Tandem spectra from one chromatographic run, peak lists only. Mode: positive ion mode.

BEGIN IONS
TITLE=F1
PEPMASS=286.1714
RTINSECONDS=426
186.054 100
175.062 55
188.068 24
201.077 20
174.052 12
146.061 12
176.064 8
198.085 7
202.095 7
189.078 6
END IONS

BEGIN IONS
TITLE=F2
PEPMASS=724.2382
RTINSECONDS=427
683.234 100
684.240 37
685.235 31
667.200 15
686.227 14
333.033 8
669.209 8
415.114 7
359.053 6
627.168 6
END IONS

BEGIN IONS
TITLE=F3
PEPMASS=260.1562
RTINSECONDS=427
175.063 100
176.066 32
146.058 30
147.065 26
258.147 24
159.074 13
186.060 12
187.056 9
188.080 9
243.159 8
END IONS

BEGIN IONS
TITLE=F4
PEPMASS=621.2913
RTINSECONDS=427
223.049 100
509.183 69
279.113 45
453.125 37
272.207 23
398.070 22
619.363 22
224.055 22
510.181 20
175.005 13
END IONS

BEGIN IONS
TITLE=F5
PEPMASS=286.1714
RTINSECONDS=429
186.053 100
175.062 92
146.059 32
174.054 21
188.067 20
187.056 20
202.088 16
147.068 13
201.074 8
162.052 8
END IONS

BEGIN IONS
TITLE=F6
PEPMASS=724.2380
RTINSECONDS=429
683.232 100
685.229 40
684.235 34
667.203 21
686.239 12
415.109 8
359.045 6
433.113 5
669.220 4
399.081 4
END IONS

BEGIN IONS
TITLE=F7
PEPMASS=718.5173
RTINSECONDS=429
577.517 100
578.524 48
575.503 47
265.251 24
576.497 23
339.297 12
247.245 11
313.273 10
239.237 10
579.517 10
END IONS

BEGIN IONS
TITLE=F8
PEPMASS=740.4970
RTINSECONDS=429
164.006 100
120.968 19
599.509 14
597.482 12
575.495 11
577.517 9
600.496 8
459.249 7
251.115 7
288.188 6
END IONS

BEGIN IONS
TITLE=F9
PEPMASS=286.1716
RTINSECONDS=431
186.053 100
175.062 55
188.071 26
187.058 13
146.057 11
202.081 11
176.068 10
200.069 9
174.054 8
159.066 7
END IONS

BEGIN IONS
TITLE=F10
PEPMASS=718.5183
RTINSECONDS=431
577.518 100
575.499 57
578.522 55
282.278 27
239.241 16
265.251 16
313.265 15
576.503 12
308.295 10
339.289 10
END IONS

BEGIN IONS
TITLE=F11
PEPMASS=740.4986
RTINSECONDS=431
164.007 100
697.478 17
122.097 16
120.963 16
599.499 13
578.525 12
575.511 8
577.516 8
182.020 8
413.201 8
END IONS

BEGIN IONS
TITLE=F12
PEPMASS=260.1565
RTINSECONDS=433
175.062 100
147.068 33
186.056 17
176.067 16
188.071 16
189.077 14
258.152 13
146.061 11
159.068 11
172.069 11
END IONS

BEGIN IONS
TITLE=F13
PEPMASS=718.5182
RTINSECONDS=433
577.519 100
578.521 35
575.500 32
239.239 14
265.253 11
121.099 9
109.102 9
576.509 9
95.088 8
247.241 8
END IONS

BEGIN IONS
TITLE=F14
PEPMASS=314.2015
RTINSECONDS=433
175.066 100
174.055 52
312.324 42
172.072 35
189.074 29
159.064 29
312.196 26
202.086 24
185.082 22
199.086 21
END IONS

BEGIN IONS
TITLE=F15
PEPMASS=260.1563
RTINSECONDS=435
175.061 100
176.066 47
188.073 38
258.151 29
147.070 25
186.062 21
146.061 17
187.058 11
91.959 10
177.067 9
END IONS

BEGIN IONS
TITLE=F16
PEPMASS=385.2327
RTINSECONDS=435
273.122 100
160.994 76
102.010 17
274.122 11
118.973 5
END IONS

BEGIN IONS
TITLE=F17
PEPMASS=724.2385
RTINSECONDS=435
683.242 100
685.232 37
684.248 28
686.257 12
579.533 12
667.197 11
333.023 10
386.247 9
188.088 8
319.138 8
END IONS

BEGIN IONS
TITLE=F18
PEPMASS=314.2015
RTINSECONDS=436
175.065 100
188.068 64
201.076 46
146.066 43
312.205 40
174.067 38
200.074 37
186.055 34
202.081 30
216.107 26
END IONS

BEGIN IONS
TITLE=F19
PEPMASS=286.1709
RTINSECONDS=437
186.055 100
175.063 67
159.065 13
188.070 12
176.065 11
200.071 11
146.059 9
147.070 9
189.080 8
187.061 7
END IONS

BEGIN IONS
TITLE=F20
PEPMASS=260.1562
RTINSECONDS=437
175.062 100
188.070 24
147.065 18
186.057 11
146.060 11
189.077 9
174.056 9
130.062 6
159.069 6
258.146 6
END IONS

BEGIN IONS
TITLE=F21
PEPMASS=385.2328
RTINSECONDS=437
273.118 100
160.995 68
274.125 29
102.012 23
161.996 12
275.122 9
118.978 5
END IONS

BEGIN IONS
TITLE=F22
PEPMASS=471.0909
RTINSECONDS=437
469.385 100
172.114 60
116.051 18
288.189 17
173.116 10
128.143 6
286.180 6
286.035 6
236.046 6
272.145 6
END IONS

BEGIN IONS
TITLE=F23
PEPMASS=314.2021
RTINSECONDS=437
186.055 100
172.078 66
146.061 64
175.061 64
188.068 60
176.064 50
202.089 48
189.076 44
231.126 32
184.078 29
END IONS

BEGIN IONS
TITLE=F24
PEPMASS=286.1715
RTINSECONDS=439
186.054 100
175.061 53
188.068 23
146.058 21
200.068 12
187.059 11
202.081 10
201.073 8
174.055 7
159.065 7
END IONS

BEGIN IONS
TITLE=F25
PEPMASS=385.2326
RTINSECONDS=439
273.118 100
160.993 57
102.014 11
274.120 11
162.989 10
275.111 6
233.086 5
331.400 5
161.994 5
231.102 4
END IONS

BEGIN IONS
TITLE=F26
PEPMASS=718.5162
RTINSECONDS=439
577.514 100
575.501 77
578.521 62
239.233 25
237.221 22
260.163 22
288.194 19
111.115 18
265.251 17
286.185 16
END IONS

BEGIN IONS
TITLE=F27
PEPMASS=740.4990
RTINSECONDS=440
164.008 100
577.514 48
120.967 44
599.489 20
697.482 19
419.338 16
415.214 16
453.297 16
177.164 13
276.153 13
END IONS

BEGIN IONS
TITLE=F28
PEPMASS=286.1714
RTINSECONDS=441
186.054 100
175.061 63
188.070 46
187.059 12
146.058 10
189.075 9
174.053 9
202.086 8
201.074 7
200.070 7
END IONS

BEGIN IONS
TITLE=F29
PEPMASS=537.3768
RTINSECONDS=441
173.115 100
286.172 100
234.246 93
354.822 83
364.334 76
284.155 72
371.167 69
191.043 66
381.804 66
535.391 55
END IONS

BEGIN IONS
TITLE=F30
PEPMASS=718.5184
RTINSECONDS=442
577.513 100
578.516 32
575.510 26
239.233 17
282.277 14
97.098 12
121.099 11
576.510 10
265.250 8
339.267 7
END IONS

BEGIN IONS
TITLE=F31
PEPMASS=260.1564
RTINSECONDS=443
175.062 100
188.072 38
147.067 30
186.057 29
146.059 21
176.066 12
200.063 9
258.150 9
174.053 9
159.062 8
END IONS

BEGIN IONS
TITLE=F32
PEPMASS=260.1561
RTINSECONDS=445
175.063 100
188.073 19
176.067 18
258.150 12
146.058 12
172.081 10
147.069 9
118.068 8
232.155 7
159.073 7
END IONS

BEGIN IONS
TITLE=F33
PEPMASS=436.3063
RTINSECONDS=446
380.249 100
228.999 69
277.173 69
308.131 69
183.154 63
183.059 57
433.279 57
406.305 51
351.215 49
END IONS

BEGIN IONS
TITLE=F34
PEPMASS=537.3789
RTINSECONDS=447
497.284 100
369.208 79
441.223 26
370.201 24
286.170 24
371.195 22
258.155 20
308.120 19
533.354 18
535.280 18
END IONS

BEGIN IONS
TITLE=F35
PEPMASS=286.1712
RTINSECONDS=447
186.054 100
175.063 67
188.070 24
146.060 21
202.085 18
147.064 15
200.075 12
176.075 12
203.087 10
192.059 8
END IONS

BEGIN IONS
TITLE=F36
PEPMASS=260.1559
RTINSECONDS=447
175.063 100
188.069 39
147.067 30
189.078 22
176.072 15
186.057 13
187.057 12
258.152 12
200.107 11
162.051 10
END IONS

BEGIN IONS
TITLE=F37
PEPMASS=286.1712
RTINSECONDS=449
186.053 100
175.062 74
188.071 26
147.071 24
200.077 23
187.057 21
146.054 19
189.071 10
202.087 10
284.340 9
END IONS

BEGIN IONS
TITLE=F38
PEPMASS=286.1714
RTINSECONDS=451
186.056 100
175.064 64
147.067 19
188.069 17
174.053 16
202.092 10
146.063 10
189.076 9
156.080 6
172.087 6
END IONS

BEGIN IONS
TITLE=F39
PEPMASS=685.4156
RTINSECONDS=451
287.174 100
207.131 97
259.129 91
671.424 82
223.087 76
359.173 73
497.272 70
647.396 70
307.102 67
537.380 61
END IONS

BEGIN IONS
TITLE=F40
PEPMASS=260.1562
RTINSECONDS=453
175.064 100
176.066 45
159.066 29
258.144 27
146.061 18
186.057 16
188.076 16
202.089 14
84.044 14
161.048 12
END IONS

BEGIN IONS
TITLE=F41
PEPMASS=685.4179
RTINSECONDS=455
552.341 100
441.202 93
659.175 80
553.342 77
661.091 75
537.443 70
609.442 70
384.139 68
496.263 68
440.219 66
END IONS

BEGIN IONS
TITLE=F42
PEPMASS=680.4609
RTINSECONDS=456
495.265 100
551.331 92
607.391 69
439.203 65
608.393 56
496.275 39
663.461 33
552.342 33
383.142 30
440.213 29
END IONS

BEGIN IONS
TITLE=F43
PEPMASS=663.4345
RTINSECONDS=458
439.205 100
495.271 98
551.328 80
607.394 48
496.273 40
552.328 28
383.142 28
608.397 27
327.084 22
440.218 17
END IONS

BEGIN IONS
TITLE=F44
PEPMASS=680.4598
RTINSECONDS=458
495.267 100
607.390 65
551.336 44
439.203 33
663.462 30
496.268 27
383.146 24
608.396 15
552.332 11
664.462 10
END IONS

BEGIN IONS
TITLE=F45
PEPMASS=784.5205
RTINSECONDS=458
122.096 100
123.098 18
607.380 14
124.090 9
551.319 7
422.009 4
552.348 4
END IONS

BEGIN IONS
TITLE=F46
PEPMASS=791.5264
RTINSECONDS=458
129.101 100
130.159 95
495.274 16
496.269 9
124.082 6
514.085 5
552.322 5
131.166 5
607.390 5
551.315 5
END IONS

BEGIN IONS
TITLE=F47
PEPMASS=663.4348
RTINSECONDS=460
495.268 100
551.326 87
439.202 35
383.138 29
496.266 27
552.338 23
440.205 18
607.387 16
608.394 11
384.136 9
END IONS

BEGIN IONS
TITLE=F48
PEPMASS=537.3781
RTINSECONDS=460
533.337 100
535.463 100
269.061 87
506.495 87
534.840 83
END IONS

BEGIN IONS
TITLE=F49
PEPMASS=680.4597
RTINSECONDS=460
551.330 100
495.260 94
439.206 93
607.391 79
608.391 45
496.262 34
663.455 33
552.334 28
383.149 16
677.449 14
END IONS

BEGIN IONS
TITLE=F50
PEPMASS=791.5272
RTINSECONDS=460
129.101 100
130.160 87
334.225 12
131.159 10
607.385 9
685.441 9
496.261 8
608.378 7
127.070 6
125.088 6
END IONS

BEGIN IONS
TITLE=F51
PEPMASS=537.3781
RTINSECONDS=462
369.193 100
497.268 81
235.164 76
496.401 68
493.338 62
370.210 59
534.838 51
535.338 46
END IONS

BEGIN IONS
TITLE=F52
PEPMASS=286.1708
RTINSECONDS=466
175.060 100
186.052 67
174.056 24
284.316 24
176.063 24
187.055 18
284.219 18
91.044 17
130.062 17
188.068 15
END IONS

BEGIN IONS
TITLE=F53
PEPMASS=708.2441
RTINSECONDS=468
667.239 100
669.227 46
668.239 39
651.199 19
670.230 16
433.115 10
279.108 7
685.265 7
333.064 7
335.039 7
END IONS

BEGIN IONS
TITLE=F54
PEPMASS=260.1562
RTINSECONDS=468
188.074 100
175.062 66
147.059 62
159.073 51
162.051 32
187.064 32
190.084 21
146.052 20
247.140 19
186.054 18
END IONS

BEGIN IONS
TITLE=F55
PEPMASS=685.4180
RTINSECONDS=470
553.340 100
392.085 97
529.339 92
497.268 90
650.883 85
295.253 80
647.002 80
608.391 74
440.210 72
496.259 64
END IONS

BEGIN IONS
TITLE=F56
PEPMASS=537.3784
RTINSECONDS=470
284.252 100
534.431 68
END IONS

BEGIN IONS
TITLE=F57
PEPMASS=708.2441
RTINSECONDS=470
667.236 100
668.240 46
669.226 29
433.119 15
670.232 14
653.202 14
333.033 13
435.109 10
317.028 9
495.257 9
END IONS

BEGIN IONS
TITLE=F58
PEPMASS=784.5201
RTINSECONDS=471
122.097 100
123.095 17
124.091 11
439.200 6
122.041 6
663.432 6
END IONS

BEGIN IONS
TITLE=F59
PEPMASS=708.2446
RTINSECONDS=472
667.236 100
669.230 29
668.238 20
299.020 19
685.246 16
670.229 14
652.206 13
687.258 8
433.114 8
383.085 8
END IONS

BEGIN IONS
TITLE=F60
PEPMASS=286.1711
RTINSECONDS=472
175.061 100
186.052 80
174.049 26
187.058 19
146.063 19
259.198 14
147.078 13
284.327 13
176.067 11
188.071 11
END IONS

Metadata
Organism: Pseudomonas aeruginosa
Acquired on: microTOF LC
Strain: PA14
Genotype: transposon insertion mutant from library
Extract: ethyl acetate/methanol
Study: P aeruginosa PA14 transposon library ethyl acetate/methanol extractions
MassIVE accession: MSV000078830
